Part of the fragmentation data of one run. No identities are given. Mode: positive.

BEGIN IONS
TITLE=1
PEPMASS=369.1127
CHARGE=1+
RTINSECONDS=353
303.1017 100
201.0699 40
369.1136 32
177.0702 30
104.9927 28
219.0805 20
227.0856 19
213.0699 17
255.0808 16
133.0078 16
207.0654 11
147.0232 10
223.0390 9
121.0078 9
END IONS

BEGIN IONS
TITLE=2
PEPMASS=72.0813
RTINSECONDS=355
72.0814 100
55.0549 41
57.0579 16
53.0392 1
56.0501 1
END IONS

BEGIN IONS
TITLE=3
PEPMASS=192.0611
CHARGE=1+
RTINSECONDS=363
128.0194 100
100.0247 43
105.0036 31
86.9932 29
146.0299 18
68.9827 16
82.0143 13
118.0350 12
110.0089 10
123.9645 5
151.0354 5
123.0140 4
169.0346 4
64.9279 4
END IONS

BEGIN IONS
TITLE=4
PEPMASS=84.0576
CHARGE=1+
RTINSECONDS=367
84.0561 100
56.0501 54
53.0030 4
50.9776 3
58.9075 3
END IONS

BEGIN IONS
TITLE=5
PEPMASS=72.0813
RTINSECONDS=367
72.0814 100
55.0549 46
57.0579 17
56.0501 1
53.0392 1
55.0185 1
END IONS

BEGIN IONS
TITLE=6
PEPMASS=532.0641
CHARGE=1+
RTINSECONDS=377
56.9654 100
316.0886 89
258.0832 70
98.9757 29
334.0991 27
276.0938 14
88.9373 13
84.9602 13
116.9861 13
118.9475 11
242.0519 11
300.0937 10
240.0726 8
102.9528 8
END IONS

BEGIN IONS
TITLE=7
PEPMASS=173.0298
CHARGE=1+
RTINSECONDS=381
122.0194 100
150.0142 84
99.0037 51
132.0036 20
97.0080 16
78.9976 10
80.9932 7
60.9871 7
104.0089 5
173.0302 4
90.9037 3
145.0351 3
126.9984 2
149.9402 1
END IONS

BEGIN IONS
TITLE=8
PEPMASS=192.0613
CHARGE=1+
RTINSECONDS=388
128.0194 100
100.0247 42
105.0036 34
86.9932 28
68.9828 17
146.0299 17
110.0090 10
118.0352 9
82.0143 9
151.0353 6
123.9645 6
169.0345 4
123.0139 3
64.9279 3
END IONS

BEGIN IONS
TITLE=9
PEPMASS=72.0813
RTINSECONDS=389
72.0814 100
55.0549 44
57.0580 17
56.0502 1
53.0393 1
55.0185 1
END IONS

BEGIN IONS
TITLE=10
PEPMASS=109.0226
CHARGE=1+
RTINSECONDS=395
86.0069 100
77.0017 45
67.0548 16
70.9424 12
88.9529 5
74.9982 5
106.9633 5
81.0705 4
79.0548 4
69.0705 2
89.0088 2
71.9410 2
69.8967 2
68.9181 1
END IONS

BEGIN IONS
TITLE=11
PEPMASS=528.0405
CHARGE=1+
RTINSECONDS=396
130.0652 100
98.9757 40
342.9725 23
116.9861 18
56.9654 16
332.9614 8
97.9375 7
134.9964 5
231.0437 5
305.0262 5
289.0493 5
316.9846 4
158.9963 4
213.0332 3
END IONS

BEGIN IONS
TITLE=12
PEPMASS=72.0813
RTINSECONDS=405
72.0813 100
55.0549 41
57.0580 17
53.0392 1
56.0501 1
END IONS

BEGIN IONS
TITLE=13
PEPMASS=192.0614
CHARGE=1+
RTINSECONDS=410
128.0193 100
100.0246 44
105.0035 32
86.9931 28
68.9827 17
146.0296 15
82.0143 13
110.0088 10
118.0351 10
151.0352 7
123.9643 7
169.0345 4
123.0139 3
64.9279 2
END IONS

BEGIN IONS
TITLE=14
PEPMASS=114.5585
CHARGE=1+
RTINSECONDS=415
71.0297 100
62.0244 21
69.0705 7
80.0348 6
67.0298 5
91.9999 3
72.0812 3
68.9918 3
61.0140 3
109.8709 3
77.0298 2
73.9380 2
END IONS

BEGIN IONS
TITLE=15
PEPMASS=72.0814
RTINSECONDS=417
72.0814 100
55.0549 42
57.0580 17
56.0501 1
53.0392 1
END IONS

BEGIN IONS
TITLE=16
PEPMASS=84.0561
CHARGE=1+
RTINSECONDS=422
84.0561 100
56.0502 52
59.9727 2
63.0015 2
END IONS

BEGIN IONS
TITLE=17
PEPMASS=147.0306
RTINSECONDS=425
124.0151 100
97.0080 22
60.9871 12
78.9976 10
123.9646 10
142.0254 9
147.0308 8
64.9279 7
91.0548 5
56.0582 4
122.0195 4
99.0037 3
55.0549 3
61.0113 3
END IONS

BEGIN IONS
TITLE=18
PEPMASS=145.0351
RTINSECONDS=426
122.0194 100
97.0080 21
78.9976 19
60.9871 17
121.9663 8
62.9297 6
104.0090 3
99.0037 3
145.0351 2
75.0267 2
93.0371 2
120.0238 1
80.9931 1
END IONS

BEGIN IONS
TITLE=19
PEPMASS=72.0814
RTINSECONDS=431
72.0814 100
55.0549 39
57.0580 13
53.0393 1
56.0502 1
END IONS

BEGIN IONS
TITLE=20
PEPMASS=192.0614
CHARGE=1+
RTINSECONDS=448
128.0194 100
100.0247 44
105.0036 37
86.9932 32
146.0298 19
68.9827 16
110.0090 11
118.0352 10
82.0143 9
151.0352 8
123.9645 5
123.0140 5
68.9527 4
146.0601 2
END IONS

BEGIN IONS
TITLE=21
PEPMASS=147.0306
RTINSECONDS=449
124.0151 100
97.0080 21
123.9645 15
64.9279 12
78.9976 11
142.0254 11
60.9871 10
147.0309 8
91.0546 5
122.0194 4
56.0582 4
55.0549 3
99.0037 3
119.0857 3
END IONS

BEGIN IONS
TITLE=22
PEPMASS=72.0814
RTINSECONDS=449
72.0814 100
55.0549 47
57.0580 17
53.0393 1
56.0502 1
END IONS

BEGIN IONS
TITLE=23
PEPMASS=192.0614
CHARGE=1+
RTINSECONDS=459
128.0194 100
100.0247 36
105.0035 33
86.9932 28
146.0298 20
68.9828 18
82.0143 14
98.9757 12
118.0350 9
151.0352 9
55.0548 8
158.9963 8
110.0089 6
116.9862 6
END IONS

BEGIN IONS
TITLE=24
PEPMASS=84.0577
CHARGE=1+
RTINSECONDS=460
84.0561 100
56.0501 70
59.9473 3
END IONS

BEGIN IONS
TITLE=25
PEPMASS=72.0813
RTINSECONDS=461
72.0814 100
55.0549 44
57.0580 18
53.0392 1
56.0502 1
END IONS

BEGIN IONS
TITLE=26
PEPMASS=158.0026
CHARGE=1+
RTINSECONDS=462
97.0080 100
125.0026 81
78.9976 36
106.9922 28
70.0658 10
56.9654 9
148.0185 7
60.9871 7
112.0761 5
63.0028 4
120.0237 3
67.0548 3
95.0497 3
74.9381 3
END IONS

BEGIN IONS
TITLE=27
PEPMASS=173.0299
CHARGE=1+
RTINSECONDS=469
122.0194 100
150.0142 90
99.0037 46
132.0036 20
60.9871 12
80.9932 12
78.9976 9
97.0080 9
104.0089 8
173.0301 5
90.9037 5
145.0351 3
149.9404 2
126.9983 1
END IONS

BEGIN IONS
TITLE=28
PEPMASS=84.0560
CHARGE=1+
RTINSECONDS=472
84.0561 100
56.0501 61
60.0512 3
54.0039 3
END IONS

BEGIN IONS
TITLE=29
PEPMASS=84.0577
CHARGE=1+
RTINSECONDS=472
84.0561 100
56.0501 53
54.0540 3
66.9897 2
END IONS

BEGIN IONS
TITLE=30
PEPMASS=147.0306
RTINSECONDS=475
124.0150 100
97.0080 21
64.9278 14
123.9644 14
60.9871 12
78.9976 12
142.0255 10
147.0308 9
122.0193 4
99.0036 4
56.0582 4
91.0547 3
61.0113 3
119.0687 2
END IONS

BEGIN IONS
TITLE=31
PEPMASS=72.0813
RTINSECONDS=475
72.0813 100
55.0549 43
57.0579 18
53.0392 1
56.0501 1
END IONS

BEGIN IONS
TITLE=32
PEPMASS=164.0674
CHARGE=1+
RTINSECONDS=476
100.0247 100
118.0350 35
82.0143 12
123.0404 9
105.0371 8
141.0507 4
136.0755 3
104.0579 2
77.0061 2
140.0298 2
62.9905 2
132.0526 2
58.9985 1
164.0706 1
END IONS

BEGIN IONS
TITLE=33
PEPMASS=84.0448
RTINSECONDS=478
84.0449 100
56.0501 19
END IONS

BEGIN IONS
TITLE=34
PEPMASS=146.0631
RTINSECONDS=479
55.0549 100
61.0113 54
146.0599 50
82.0656 40
87.0267 39
146.0634 37
101.0422 33
65.0062 33
118.0652 24
98.0604 23
81.0339 12
129.0366 10
75.0268 10
58.9956 9
END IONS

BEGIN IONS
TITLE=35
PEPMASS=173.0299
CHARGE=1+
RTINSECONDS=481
122.0194 100
150.0141 90
99.0036 46
132.0036 18
80.9932 11
97.0080 11
60.9871 10
78.9975 9
104.0089 6
173.0300 4
145.0351 3
90.9037 3
56.9654 2
108.9878 1
END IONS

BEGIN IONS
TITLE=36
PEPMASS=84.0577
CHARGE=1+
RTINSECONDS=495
84.0561 100
56.0501 53
78.9738 3
73.0319 3
58.9805 3
76.1039 3
END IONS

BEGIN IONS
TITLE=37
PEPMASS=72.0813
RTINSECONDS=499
72.0814 100
55.0549 40
57.0580 16
53.0393 1
56.0502 1
END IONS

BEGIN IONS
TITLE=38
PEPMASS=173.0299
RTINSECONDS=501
122.0194 100
150.0141 92
99.0037 46
132.0036 22
60.9871 12
80.9932 11
97.0080 10
78.9976 9
104.0089 7
173.0300 6
90.9037 3
145.0352 3
149.9403 2
126.9982 2
END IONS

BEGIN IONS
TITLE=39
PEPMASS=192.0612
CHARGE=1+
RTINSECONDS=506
128.0193 100
100.0247 41
105.0036 29
86.9932 27
68.9827 23
146.0297 16
82.0142 14
151.0351 9
110.0088 9
118.0350 9
123.9644 4
123.0138 2
169.0344 2
56.9654 2
END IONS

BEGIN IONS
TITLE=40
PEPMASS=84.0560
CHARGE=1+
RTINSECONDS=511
84.0561 100
56.0501 74
61.0760 4
59.8876 4
50.0509 3
END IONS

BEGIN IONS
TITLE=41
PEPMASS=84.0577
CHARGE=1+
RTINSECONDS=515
84.0561 100
56.0501 82
76.0142 5
61.9429 5
56.9165 4
68.9279 4
END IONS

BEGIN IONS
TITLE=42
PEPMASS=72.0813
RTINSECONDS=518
72.0814 100
55.0549 38
57.0579 14
56.0502 1
53.0392 1
END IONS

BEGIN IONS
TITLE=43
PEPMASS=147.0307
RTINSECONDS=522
124.0150 100
97.0080 21
78.9975 12
142.0254 11
64.9278 11
123.9644 11
60.9871 10
147.0307 10
122.0193 4
99.0035 3
56.0583 2
91.0547 2
55.0549 2
61.0112 1
END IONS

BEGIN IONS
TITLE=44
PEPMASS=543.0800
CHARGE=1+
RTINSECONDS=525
98.9757 100
116.9861 49
56.9654 33
304.0885 30
332.9616 26
286.0780 26
134.9965 11
158.9964 10
327.1043 5
177.0068 5
355.9771 4
314.9514 4
270.0832 4
228.0730 4
END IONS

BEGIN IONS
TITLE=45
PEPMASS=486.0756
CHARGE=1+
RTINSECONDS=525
270.1005 100
119.0190 77
101.0087 57
143.0189 55
158.9959 54
288.1112 39
116.9856 33
161.0293 31
134.9960 31
221.0502 24
316.9841 22
131.0190 20
262.0782 18
177.0065 16
END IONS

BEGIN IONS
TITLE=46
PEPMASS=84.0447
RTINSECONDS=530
84.0449 100
56.0501 17
78.9060 1
END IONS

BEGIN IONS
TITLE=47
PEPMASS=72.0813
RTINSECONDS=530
72.0814 100
55.0549 44
57.0580 17
53.0392 1
56.0501 1
END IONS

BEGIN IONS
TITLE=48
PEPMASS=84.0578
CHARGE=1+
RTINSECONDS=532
84.0561 100
56.0501 59
50.0097 3
END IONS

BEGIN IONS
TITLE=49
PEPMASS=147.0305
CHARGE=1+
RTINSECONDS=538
124.0151 100
97.0080 17
78.9976 13
64.9278 13
60.9871 11
123.9645 11
147.0308 11
142.0254 9
122.0194 5
56.0582 3
99.0036 3
119.0855 2
83.0690 2
55.0549 1
END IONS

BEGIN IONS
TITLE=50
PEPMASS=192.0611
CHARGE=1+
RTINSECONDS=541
128.0194 100
100.0247 45
105.0036 31
86.9932 29
68.9827 18
146.0297 15
82.0143 13
151.0351 11
118.0350 11
110.0089 10
123.0140 5
56.9655 4
123.9646 4
68.9527 3
END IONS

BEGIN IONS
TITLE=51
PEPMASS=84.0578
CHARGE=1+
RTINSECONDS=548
84.0561 100
56.0501 63
67.0297 3
71.9286 3
END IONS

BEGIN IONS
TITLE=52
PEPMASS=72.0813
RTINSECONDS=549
72.0814 100
55.0549 41
57.0580 16
56.0501 1
53.0392 1
END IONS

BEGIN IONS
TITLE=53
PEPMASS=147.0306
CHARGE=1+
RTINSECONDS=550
124.0151 100
97.0080 21
123.9645 13
147.0308 12
78.9976 12
64.9279 11
142.0255 11
60.9871 9
122.0194 4
99.0036 3
56.0582 2
91.0546 2
55.0549 2
61.0112 1
END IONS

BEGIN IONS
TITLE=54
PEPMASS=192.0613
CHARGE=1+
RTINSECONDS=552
128.0193 100
100.0247 42
105.0036 37
86.9932 31
68.9827 18
146.0296 15
151.0352 13
82.0143 12
118.0350 10
110.0089 9
68.9527 5
123.9645 4
123.0139 3
123.0405 3
END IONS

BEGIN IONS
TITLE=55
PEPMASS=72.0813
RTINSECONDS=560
72.0814 100
55.0549 40
57.0580 15
53.0392 1
56.0501 1
END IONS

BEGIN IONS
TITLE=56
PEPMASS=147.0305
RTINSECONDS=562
124.0150 100
97.0079 16
123.9644 12
78.9976 11
142.0254 10
60.9871 9
147.0308 9
64.9278 9
122.0193 4
99.0037 2
105.9541 2
120.0238 1
55.0548 1
56.0582 1
END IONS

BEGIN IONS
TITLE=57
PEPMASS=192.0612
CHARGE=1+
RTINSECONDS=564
69.0705 100
128.0530 75
128.0194 64
100.0247 28
71.9909 22
105.0036 19
86.9932 19
133.0681 16
68.9827 11
151.0352 9
146.0296 9
82.0143 7
110.0089 7
118.0351 6
END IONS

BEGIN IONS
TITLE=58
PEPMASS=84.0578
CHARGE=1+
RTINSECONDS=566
84.0561 100
56.0501 89
64.9743 3
68.8999 3
51.0035 3
END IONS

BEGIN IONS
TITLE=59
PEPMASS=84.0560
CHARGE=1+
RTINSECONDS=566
84.0561 100
56.0501 80
67.0296 2
END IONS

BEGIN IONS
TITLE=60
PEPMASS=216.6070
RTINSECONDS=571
56.9654 100
164.0728 26
173.0782 20
97.9917 17
139.1054 17
122.0459 16
111.1108 13
155.0673 8
167.1002 7
84.0559 7
135.0355 6
144.0406 6
116.0022 5
142.0780 4
END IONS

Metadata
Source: Arabidopsis thaliana
Instrument: Q Exactive
Preparation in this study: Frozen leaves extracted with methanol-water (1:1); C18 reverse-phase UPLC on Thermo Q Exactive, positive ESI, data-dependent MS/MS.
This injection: method: C18 reverse phase, positive ESI, Q Exactive; extract: methanol-water (1:1); genotype: sulfotransferase 2a mutant; time: 6 h after wounding; treatment: wounding; setting: ambient light; material: leaves
Study: Athaliana WT mutant 0-6h positive mode
MassIVE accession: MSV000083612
